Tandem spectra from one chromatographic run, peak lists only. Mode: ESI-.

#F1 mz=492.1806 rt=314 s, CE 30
BEGIN PEAKS
61.9888   100
492.1811   2
END PEAKS

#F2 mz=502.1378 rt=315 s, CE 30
BEGIN PEAKS
59.0138   5
72.9930   100
134.0440   19
135.0269   17
145.0980   29
267.0887   5
267.0984   15
414.1900   30
END PEAKS

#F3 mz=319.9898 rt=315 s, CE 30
BEGIN PEAKS
83.0030   4
99.0069   11
112.0397   7
140.0352   100
200.0525   21
225.9792   16
285.9933   4
286.0076   4
END PEAKS

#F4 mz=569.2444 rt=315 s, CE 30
BEGIN PEAKS
281.1267   2
432.2027   1
509.2285   3
569.2490   100
END PEAKS

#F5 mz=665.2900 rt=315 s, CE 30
BEGIN PEAKS
536.2475   62
629.3543   100
END PEAKS

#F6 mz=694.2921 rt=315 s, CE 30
BEGIN PEAKS
265.0977   4
265.1448   100
265.1879   2
END PEAKS

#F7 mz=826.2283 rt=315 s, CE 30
BEGIN PEAKS
752.5463   100
END PEAKS

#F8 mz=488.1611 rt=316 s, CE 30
BEGIN PEAKS
134.0473   100
428.1349   3
END PEAKS

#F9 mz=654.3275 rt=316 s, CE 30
BEGIN PEAKS
61.9896   1
128.0363   2
409.2085   4
512.1222   7
594.9212   5
610.4113   3
654.3298   100
END PEAKS

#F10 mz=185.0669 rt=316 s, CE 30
BEGIN PEAKS
41.9996   84
59.0121   100
END PEAKS

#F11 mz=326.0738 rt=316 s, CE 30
BEGIN PEAKS
142.0919   97
150.0540   100
167.0593   95
END PEAKS

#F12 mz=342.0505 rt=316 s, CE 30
BEGIN PEAKS
269.0268   100
END PEAKS

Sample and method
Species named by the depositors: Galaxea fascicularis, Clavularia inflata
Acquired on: ABI Sciex 6600 TripleTOF
Study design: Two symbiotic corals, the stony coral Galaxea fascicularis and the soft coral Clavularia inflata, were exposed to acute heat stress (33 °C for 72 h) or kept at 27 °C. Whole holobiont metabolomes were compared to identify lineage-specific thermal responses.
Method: HILIC, negative mode
Material: whole coral holobiont
Treatment: heat stress (33 °C)
Time: 72 h
Sample: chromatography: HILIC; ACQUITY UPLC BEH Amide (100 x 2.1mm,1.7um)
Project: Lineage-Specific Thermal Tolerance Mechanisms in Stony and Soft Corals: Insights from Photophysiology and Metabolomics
